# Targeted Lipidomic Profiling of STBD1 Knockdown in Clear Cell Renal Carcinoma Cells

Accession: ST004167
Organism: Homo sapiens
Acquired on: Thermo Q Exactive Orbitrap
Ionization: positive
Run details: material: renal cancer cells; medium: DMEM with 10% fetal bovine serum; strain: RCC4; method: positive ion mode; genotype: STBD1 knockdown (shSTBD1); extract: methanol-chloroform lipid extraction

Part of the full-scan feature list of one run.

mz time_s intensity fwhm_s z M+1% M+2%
971.8388 1026 1.3e5 8 - - -
283.2267 1026 1.1e5 46 - - -
540.4478 1026 9.6e4 231 1 30 -
314.2687 1026 8.3e4 35 - - -
283.1751 1026 5.6e4 104 - - -
439.3823 1026 5.4e4 61 - - -
252.2038 1026 4.7e4 86 - - -
265.1796 1026 4.5e4 32 - - -
761.5889 1026 4.5e4 71 - - -
304.2997 1026 4.3e4 27 - - -
644.4950 1026 4.2e4 213 - - -
1010.9109 1028 8.4e5 9 1 76 -
859.9321 1028 3.8e5 6 1 58 -
1015.8667 1028 1.3e5 13 1 61 -
355.2843 1028 7.7e4 247 - - -
992.9007 1028 7.0e4 9 - - -
313.2374 1028 5.5e4 176 - - -
265.2163 1028 5.2e4 226 - - -
494.0253 1029 9.4e5 35 2 71 -
1062.9425 1029 3.8e5 6 1 80 -
242.1206 1029 3.7e4 47 - - -
615.4874 1029 3.7e4 13 - - -
617.5871 1031 6.9e5 11 1 49 -
1036.9267 1031 6.5e5 10 1 81 -
925.8195 1031 5.8e5 6 1 63 21
951.8357 1031 5.3e5 6 1 70 -
977.8513 1031 2.7e5 6 1 57 -
873.8290 1031 2.6e5 6 1 55 -
998.9116 1031 2.6e5 8 1 78 -
899.8044 1031 2.1e5 6 - - -
1041.8819 1031 1.1e5 6 1 69 -
209.1535 1031 4.3e4 32 - - -
488.3953 1031 3.9e4 135 - - -
312.2533 1031 3.1e4 59 - - -
948.9325 1033 6.9e5 5 1 79 -
906.8856 1033 6.2e5 5 - - -
578.5228 1033 4.8e5 8 - - -
916.8697 1033 4.0e5 8 1 67 -
619.6022 1033 1.6e5 8 - - -
921.8247 1033 1.2e5 13 1 60 -
295.2269 1033 1.1e5 226 - - -
437.1938 1033 7.4e4 18 - - -
241.1795 1033 7.3e4 24 - - -
1024.9237 1033 6.8e4 24 1 94 -
658.5106 1033 6.6e4 213 - - -
276.1960 1033 5.5e4 213 - - -
372.3474 1033 5.3e4 121 - - -
217.1071 1033 4.0e4 120 - - -
292.2269 1033 3.9e4 11 - - -
465.4533 1033 3.8e4 44 - - -
551.5038 1034 7.7e5 8 1 46 -
922.9165 1034 5.5e5 6 - - -
987.0431 1034 1.8e5 22 1 86 -
594.5908 1034 1.6e5 8 - - -
269.2475 1034 6.2e4 210 - - -
692.5230 1034 3.8e4 45 - - -
358.3681 1034 3.7e4 127 - - -
1028.9572 1036 2.4e5 10 1 59 -
943.8904 1036 1.6e5 6 1 36 -
751.5627 1036 1.1e5 229 - - -
1050.9423 1036 7.0e4 6 - - -
341.2325 1036 4.9e4 80 - - -
731.7138 1036 4.8e4 34 - - -
311.2580 1036 4.5e4 35 - - -
281.2110 1036 4.3e4 10 - - -
330.3366 1036 4.0e4 45 - - -
243.1228 1036 3.9e4 68 - - -
419.3159 1036 3.7e4 160 - - -
1018.9726 1037 7.1e5 10 1 72 20
661.6130 1037 6.7e5 6 1 45 10
1044.9898 1037 6.4e5 6 1 72 -
1004.9569 1037 5.6e5 6 1 61 17
1030.9737 1037 4.8e5 6 1 64 -
764.5749 1037 4.7e5 329 - - -
1002.9389 1037 4.4e5 11 1 74 -
968.9015 1037 3.6e5 8 1 69 27
633.5819 1037 3.2e5 6 1 44 -
977.9280 1037 3.2e5 13 - - -
687.6287 1037 3.1e5 6 1 59 -
1071.0057 1037 3.1e5 6 1 70 -
990.9380 1037 2.5e5 6 - - -
981.8248 1037 2.4e5 6 1 59 -
1017.8824 1037 2.4e5 10 1 78 -
1056.9898 1037 2.2e5 10 1 70 -
904.8705 1037 1.9e5 8 1 76 -
995.9202 1037 1.4e5 8 - - -
947.8402 1037 8.0e4 6 - - -
527.4355 1037 6.9e4 213 - - -
973.8548 1037 6.4e4 8 - - -
285.2423 1037 6.2e4 46 - - -
311.2218 1037 5.9e4 209 - - -
299.2216 1037 5.2e4 37 - - -
352.8976 1037 4.8e4 56 - - -
474.2857 1037 4.3e4 34 - - -
233.1899 1037 3.8e4 32 - - -
275.2774 1037 3.7e4 34 - - -
430.9137 1037 3.2e4 19 - - -
878.8544 1039 8.9e5 6 1 66 -
992.9551 1039 4.8e5 6 - - -
607.5668 1039 4.7e5 6 1 40 -
852.8386 1039 4.4e5 6 1 62 24
579.5714 1039 4.3e5 6 1 45 -
605.5871 1039 3.8e5 6 1 48 -
635.5976 1039 3.8e5 9 - - -
883.8090 1039 3.6e5 6 1 63 -
978.9394 1039 3.2e5 6 1 67 -
857.7943 1039 2.6e5 6 1 56 -
712.7086 1039 1.6e5 6 - - -
551.5390 1039 1.3e5 6 - - -
994.9163 1039 1.2e5 9 - - -
554.5877 1039 8.8e4 61 - - -
344.2278 1039 6.2e4 5 - - -
302.3055 1039 5.3e4 159 - - -
263.2369 1039 4.8e4 52 - - -
428.3850 1039 4.4e4 52 - - -
685.5508 1039 4.0e4 45 - - -
469.3924 1039 3.5e4 27 - - -
1038.9419 1041 3.3e5 13 1 73 -
1090.9743 1041 2.0e5 6 1 95 -
714.7244 1041 1.0e5 10 2 102 -
979.8674 1042 4.2e5 6 1 70 -
1064.9587 1042 4.2e5 6 1 79 -
1005.8835 1042 1.7e5 6 - - -
1026.9430 1042 1.4e5 8 1 70 -
580.6398 1042 1.2e5 8 - - -
1069.9138 1042 6.6e4 6 - - -
1043.8952 1042 4.6e4 16 - - -
922.8794 1044 4.8e5 6 1 60 21
923.8404 1044 3.6e5 8 - - -
953.8514 1044 2.9e5 6 1 66 -
944.9015 1044 2.7e5 8 1 69 -
645.6185 1044 2.2e5 6 - - -
927.8360 1044 7.8e4 6 - - -
949.8585 1044 5.3e4 10 - - -
537.5244 1045 3.8e5 6 1 41 -
563.5404 1045 2.7e5 8 - - -
596.5974 1045 6.9e4 10 - - -
971.9202 1045 5.1e4 6 - - -
576.4188 1045 4.2e4 196 - - -
845.9165 1047 9.4e5 10 1 62 19
1019.8980 1047 8.1e5 6 1 76 25
579.5352 1047 7.2e5 6 1 34 -
1040.9570 1047 4.8e5 10 1 84 41
1099.0380 1047 2.3e5 5 1 79 -
908.8993 1047 1.6e5 6 - - -
1085.0202 1047 1.4e5 6 1 81 -
523.6012 1047 8.7e4 86 - - -
283.2632 1047 5.7e4 209 - - -
716.2236 1047 4.9e4 22 - - -
293.2111 1047 4.8e4 228 - - -
1073.0207 1048 5.9e5 6 1 79 -
1047.0045 1048 5.8e5 6 1 75 32
689.6443 1048 5.0e5 6 1 47 -
1032.9886 1048 4.3e5 6 1 61 31
415.2117 1048 4.0e5 326 - - -
1030.9730 1048 3.7e5 6 1 59 -
577.5193 1048 3.6e5 6 1 36 -
1059.0055 1048 3.2e5 6 1 85 -
551.5040 1048 2.7e5 8 1 32 -
661.6131 1048 2.2e5 6 1 45 -
516.3329 1048 8.2e4 209 - - -
536.5771 1048 7.2e4 73 1 28 -
483.4087 1048 5.6e4 213 - - -
1045.9112 1048 5.5e4 6 - - -
243.9420 1048 4.6e4 13 - - -
684.2039 1048 3.8e4 194 - - -
788.6164 1048 3.5e4 39 - - -
513.4197 1048 3.5e4 185 - - -
225.1483 1048 3.2e4 18 - - -
659.5139 1048 3.0e4 38 - - -
421.3526 1048 3.0e4 31 - - -
941.8514 1050 8.9e5 6 - - -
663.6289 1050 4.4e5 5 1 50 -
1020.9868 1050 2.6e5 10 - - -
906.8858 1050 2.0e5 6 1 64 -
862.8591 1050 2.0e5 5 1 55 -
635.5979 1050 1.1e5 5 - - -
911.8413 1050 7.4e4 6 - - -
933.9053 1050 7.1e4 8 - - -
279.1593 1050 5.4e4 212 - - -
234.2217 1050 3.0e4 185 - - -
607.6026 1052 8.2e4 6 - - -
881.8735 1052 6.6e4 8 - - -
996.9342 1052 4.7e4 6 - - -
280.2636 1052 3.3e4 206 - - -
620.6135 1053 6.6e5 6 - - -
1028.9587 1053 3.4e5 8 1 77 -
1066.9737 1053 1.6e5 11 1 79 -
1008.9019 1053 1.5e5 6 - - -
1092.9902 1053 1.2e5 8 1 88 -
760.8276 1053 1.2e5 7 - - -
686.1968 1053 6.5e4 11 2 85 -
946.9172 1055 7.9e5 7 1 75 27
647.6342 1055 7.3e5 8 - - -
950.9121 1055 6.1e5 7 1 60 -
925.8563 1055 4.1e5 5 - - -
537.5245 1055 2.8e5 8 1 39 -
563.5405 1055 1.8e5 7 - - -
951.8717 1055 1.8e5 7 - - -
673.6496 1055 1.6e5 7 - - -
972.9331 1055 1.2e5 7 - - -
591.5718 1055 9.7e4 8 - - -
594.6552 1055 6.6e4 6 - - -
894.8857 1056 8.5e5 5 - - -
621.6180 1056 6.6e5 8 1 48 -
565.5560 1056 4.7e5 7 1 34 -
1281.0534 1056 2.8e5 7 1 95 -
630.6429 1056 2.0e5 7 2 78 -
1068.9884 1056 1.7e5 8 1 65 -
624.6294 1056 3.5e4 54 - - -
1021.9142 1058 6.9e5 7 1 71 -
1101.0526 1058 2.0e5 5 1 90 -
1087.0366 1058 1.3e5 7 1 87 -
384.3473 1058 1.2e5 267 - - -
1047.9301 1058 1.1e5 7 1 66 -
1095.0017 1058 5.1e4 18 1 97 -
969.8829 1060 6.8e5 5 - - -
1075.0368 1060 3.3e5 7 1 78 -
691.6601 1060 2.7e5 7 1 45 -
1061.0204 1060 2.2e5 7 1 68 29
717.6760 1060 1.9e5 7 - - -
663.6287 1060 1.7e5 8 - - -
689.6446 1060 1.5e5 8 - - -
934.9171 1060 1.2e5 7 - - -
655.1792 1060 4.4e4 15 2 49 -
336.3262 1060 3.5e4 181 - - -
890.8914 1061 2.8e5 5 1 66 -
1049.0204 1061 1.9e5 6 - - -
1056.9911 1061 1.1e5 8 1 59 -
381.3517 1061 3.5e4 11 - - -
1030.9749 1063 3.1e5 6 1 78 -
1004.9590 1065 4.6e5 8 1 71 27
974.9492 1065 3.1e5 7 1 73 -
978.9436 1065 2.8e5 7 1 62 -
578.6302 1065 2.6e5 7 2 86 -
1156.2534 1065 1.3e5 7 1 85 -
788.8591 1065 6.5e4 7 - - -
654.6776 1065 3.8e4 21 - - -
948.9321 1066 9.4e5 7 1 67 -
675.6659 1066 4.3e5 5 - - -
1071.0062 1066 4.0e5 7 1 77 -
537.5248 1066 2.3e5 7 1 34 -
565.5562 1066 2.2e5 7 1 44 -
1097.0219 1066 8.6e4 7 1 88 -
922.9175 1068 4.8e5 5 - - -
649.6502 1068 3.5e5 5 - - -
1049.9464 1068 1.3e5 7 - - -
622.6870 1068 7.1e4 7 - - -
627.6479 1068 6.2e4 13 2 78 -
1023.9304 1070 2.3e5 7 - - -
962.9505 1070 9.8e4 7 1 60 -
691.6602 1070 9.2e4 7 - - -
1063.0365 1070 8.2e4 5 - - -
1089.0529 1070 6.4e4 12 1 80 -
786.6015 1070 4.1e4 70 - - -
1059.0062 1071 1.2e5 7 1 67 -
711.7012 1071 4.0e4 21 2 87 -
1032.9901 1073 1.0e5 7 1 88 -
976.9646 1075 4.5e5 10 - - -
1099.0382 1075 1.9e5 10 - - -
592.6462 1075 1.0e5 5 2 100 -
1073.0225 1076 4.4e5 7 1 82 -
677.6818 1076 3.6e5 10 - - -
565.5562 1076 1.6e5 8 - - -
537.5245 1076 1.2e5 7 - - -
650.7185 1076 9.8e4 8 - - -
1047.0064 1078 5.0e5 7 1 75 31
1021.9940 1078 2.5e5 5 - - -
599.6356 1080 3.0e5 7 2 87 -
1198.2639 1080 1.1e5 7 1 89 -
1004.9965 1083 7.8e4 5 - - -
606.6432 1083 7.5e4 5 - - -
664.7338 1083 6.0e4 7 1 46 -
1075.0381 1085 2.7e5 5 1 75 30
1101.0540 1085 2.2e5 7 1 84 -
978.9803 1085 2.1e5 10 - - -
705.7134 1085 1.4e5 5 - - -
565.5561 1085 9.4e4 7 - - -
1050.0246 1086 8.0e4 10 - - -
678.7500 1088 9.1e4 5 1 47 -
692.7656 1088 6.9e4 8 1 44 -
1103.0685 1093 9.8e4 10 - - -
660.6777 1093 3.1e4 46 1 48 -
591.6379 1098 4.4e5 5 2 96 -
1182.2686 1098 1.8e5 5 - - -
720.7967 1098 5.5e4 5 - - -
734.8123 1098 3.3e4 8 - - -
599.6323 1105 8.3e4 7 2 71 -
1198.2611 1105 6.4e4 7 1 75 -
1084.1835 1113 1.7e5 7 - - -
281.8428 1125 3.5e4 164 - - -
254.8237 1130 5.1e4 166 - - -
241.2220 1130 3.5e4 188 - - -
256.8207 1136 6.0e4 175 - - -
718.7685 1136 5.4e4 5 2 117 -
258.8179 1138 3.2e4 172 - - -
442.4009 1148 3.5e4 146 1 27 -
283.8399 1164 3.5e4 172 - - -
718.7682 1166 2.5e5 7 2 99 -
1436.5292 1166 1.2e5 7 1 94 60
225.2093 1171 3.2e4 132 - - -
615.4878 1174 3.1e4 188 - - -
208.8910 1184 3.3e4 196 - - -
765.5783 1193 2.4e5 341 - - -
353.2667 1193 8.5e4 136 - - -
206.8940 1196 5.4e4 196 - - -
381.2978 1207 1.2e5 144 1 25 -
400.8277 1209 3.5e4 86 - - -
228.1051 1211 1.7e5 167 - - -
239.2249 1211 9.9e4 191 - - -
413.2666 1211 5.3e4 100 - - -
685.4365 1217 3.8e4 77 1 53 -
557.4461 1217 3.0e4 193 - - -
250.9879 1219 2.1e5 18 - - -
272.9698 1219 1.5e5 18 - - -
265.0035 1219 3.8e4 24 - - -
352.1084 1220 8.8e5 19 1 9 -
294.9519 1220 4.6e5 18 - - -
425.1977 1220 2.4e5 19 1 14 -
338.0927 1222 3.2e5 21 1 8 -
345.8978 1222 4.1e4 21 - - -
410.1618 1222 3.5e4 18 - - -
473.2653 1224 1.9e5 120 1 26 -
459.2495 1224 4.6e4 146 - - -
469.2243 1224 4.0e4 23 - - -
309.0410 1224 3.4e4 18 - - -
277.9102 1224 3.3e4 26 - - -
402.8247 1224 3.2e4 84 - - -
437.1940 1225 9.6e4 71 1 24 -
218.9198 1225 7.0e4 92 - - -
243.9417 1225 3.7e4 44 - - -
216.9228 1227 1.9e5 107 - - -
410.8565 1227 6.7e4 33 - - -
455.2087 1227 4.7e4 21 - - -
261.1309 1227 4.6e4 56 - - -
412.8535 1227 4.4e4 41 - - -
546.8316 1227 4.1e4 10 - - -
304.3000 1227 4.0e4 19 - - -
342.8689 1227 3.7e4 43 - - -
478.8441 1227 3.1e4 8 - - -
420.8852 1228 2.0e5 11 - - -
352.8977 1228 1.6e5 13 - - -
422.8823 1228 7.8e4 11 - - -
295.9566 1228 6.6e4 13 - - -
354.8947 1228 6.4e4 8 - - -
682.8064 1228 4.7e4 11 - - -
310.0086 1228 4.6e4 11 - - -
537.4911 1228 4.6e4 13 - - -
447.9044 1228 4.6e4 13 - - -
256.2998 1228 4.5e4 10 - - -
515.8919 1228 3.7e4 10 - - -
954.7569 1228 3.4e4 8 - - -
388.2544 1228 3.1e4 26 - - -
803.7829 1230 8.7e5 6 1 62 -
736.7770 1230 8.6e5 5 1 48 -
494.0253 1230 8.2e5 6 2 61 -
885.8589 1230 7.6e5 6 1 59 -
402.3950 1230 7.2e5 6 - - -
679.7194 1230 5.5e5 6 1 47 9
850.7174 1230 5.3e5 6 1 68 65
987.0433 1230 4.7e5 6 1 70 -
402.4131 1230 4.1e5 5 2 47 -
825.7651 1230 3.9e5 6 1 46 -
836.8294 1230 3.7e5 6 1 59 -
381.8999 1230 3.1e5 5 2 68 -
819.7783 1230 2.6e5 6 1 57 -
512.0258 1230 2.5e5 5 - - -
788.7976 1230 2.4e5 5 - - -
732.7458 1230 2.4e5 6 - - -
845.7241 1230 2.2e5 5 - - -
803.8197 1230 2.1e5 6 - - -
750.7559 1230 2.1e5 5 1 55 -
559.5031 1230 2.1e5 5 - - -
762.7916 1230 2.1e5 6 - - -
787.7880 1230 2.1e5 6 - - -
418.9180 1230 2.0e5 5 - - -
965.8014 1230 2.0e5 5 - - -
877.8550 1230 2.0e5 5 - - -
529.5440 1230 1.9e5 6 - - -
1023.0430 1230 1.8e5 6 - - -
692.8351 1230 1.7e5 10 - - -
833.8294 1230 1.7e5 5 1 44 -
624.8477 1230 1.6e5 10 - - -
841.7615 1230 1.5e5 5 - - -
564.4698 1230 1.5e5 5 - - -
535.9418 1230 1.4e5 5 2 48 -
551.5020 1230 1.3e5 6 - - -
488.8728 1230 1.3e5 11 - - -
556.8604 1230 1.2e5 13 - - -
817.7628 1230 1.1e5 6 - - -
879.8503 1230 1.0e5 5 - - -
242.9254 1230 9.5e4 11 - - -
1058.0792 1230 9.1e4 6 - - -
266.1974 1230 8.5e4 8 - - -
746.7615 1230 8.0e4 5 - - -
586.5403 1230 8.0e4 8 - - -
968.7997 1230 7.9e4 6 - - -
465.4533 1230 7.7e4 8 - - -
1039.7849 1230 7.5e4 5 - - -
269.2642 1230 7.2e4 6 - - -
